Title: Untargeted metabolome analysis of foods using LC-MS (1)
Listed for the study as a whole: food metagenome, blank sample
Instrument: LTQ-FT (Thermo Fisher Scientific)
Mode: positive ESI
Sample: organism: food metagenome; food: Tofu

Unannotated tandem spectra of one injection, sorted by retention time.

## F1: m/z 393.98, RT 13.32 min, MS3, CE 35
ms2 <- data.frame(moz = c(201.9620, 213.8202, 217.9444, 219.9745, 231.8412, 241.2952, 241.9283, 243.9675, 259.9523, 267.9986, 285.9939, 287.9052, 303.2133, 303.9653, 312.0311, 314.2256, 321.8834, 330.0208, 331.9525, 347.9465, 357.9851, 365.8172, 375.9651),
  rel_int = c(52, 1, 3, 3, 3, 1, 5, 4, 7, 2, 22, 3, 1, 65, 2, 4, 3, 68, 14, 100, 4, 3, 10))

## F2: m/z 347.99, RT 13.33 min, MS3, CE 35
ms2 <- data.frame(moz = c(201.7703, 269.7167, 286.1485, 303.9644, 329.8468, 331.0874),
  rel_int = c(15, 34, 42, 31, 100, 4))

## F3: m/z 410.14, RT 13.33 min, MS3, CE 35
ms2 <- data.frame(moz = c(135.9944, 312.1942, 330.2233),
  rel_int = c(100, 90, 33))

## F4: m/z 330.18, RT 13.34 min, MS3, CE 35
ms2 <- data.frame(moz = c(136.0424, 136.9950, 165.3032, 312.3109),
  rel_int = c(100, 5, 3, 7))

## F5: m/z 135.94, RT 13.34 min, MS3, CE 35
ms2 <- data.frame(moz = c(119.0757),
  rel_int = c(100))

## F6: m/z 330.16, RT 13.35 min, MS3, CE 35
ms2 <- data.frame(moz = c(136.0312, 183.5974, 202.0286, 225.3537, 230.0190, 241.1804, 257.8656, 266.2025, 311.8509, 313.2656),
  rel_int = c(100, 28, 20, 12, 11, 14, 18, 22, 56, 25))

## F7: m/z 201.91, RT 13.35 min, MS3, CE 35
ms2 <- data.frame(moz = c(101.8793, 129.7738, 139.9678, 145.9181, 147.7608, 155.9495, 157.8723, 158.8147, 173.8241, 183.7728),
  rel_int = c(6, 17, 1, 31, 2, 3, 18, 1, 100, 6))

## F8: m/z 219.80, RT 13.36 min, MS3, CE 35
ms2 <- data.frame(moz = c(159.2279, 202.0693, 207.7475, 211.8090),
  rel_int = c(18, 100, 27, 25))

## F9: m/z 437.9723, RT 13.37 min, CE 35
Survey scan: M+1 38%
ms2 <- data.frame(moz = c(291.0557, 304.9903, 309.0895, 314.8657, 332.9540, 335.0597, 348.8893, 358.9510, 376.8884, 393.9688, 395.0402, 402.9429, 420.9638),
  rel_int = c(5, 2, 3, 1, 4, 1, 1, 1, 3, 14, 32, 14, 100))

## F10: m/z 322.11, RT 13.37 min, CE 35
ms2 <- data.frame(moz = c(129.9884, 158.0207, 175.0775, 175.9949, 192.9855, 233.0266, 257.1440, 277.9592, 304.1230, 312.9870),
  rel_int = c(1, 4, 2, 9, 100, 5, 7, 2, 7, 4))

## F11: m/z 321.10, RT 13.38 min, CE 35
ms2 <- data.frame(moz = c(129.9959, 130.8979, 158.0638, 191.0913, 192.9620, 197.9852, 225.1163, 231.0858, 258.7271, 265.0153, 280.7031, 284.8354, 285.9980, 294.1918, 302.2328, 303.2407, 304.0921, 305.1570, 309.3569),
  rel_int = c(100, 2, 1, 6, 4, 3, 4, 6, 3, 2, 12, 2, 1, 1, 3, 11, 2, 1, 1))

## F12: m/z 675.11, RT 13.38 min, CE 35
ms2 <- data.frame(moz = c(302.2784, 318.9378, 330.1622, 346.0420, 348.8710, 396.9973, 408.7436, 412.3184, 423.0050, 438.9575, 453.0002, 481.2626, 483.0643, 495.1682, 513.0656, 524.1275, 527.3557, 528.2587, 540.1392, 545.3134, 546.2458, 588.6904, 638.1744, 639.2078, 656.3364, 657.4055),
  rel_int = c(1, 3, 3, 2, 2, 4, 1, 1, 3, 1, 1, 1, 32, 2, 10, 100, 2, 2, 4, 1, 1, 1, 4, 3, 8, 4))
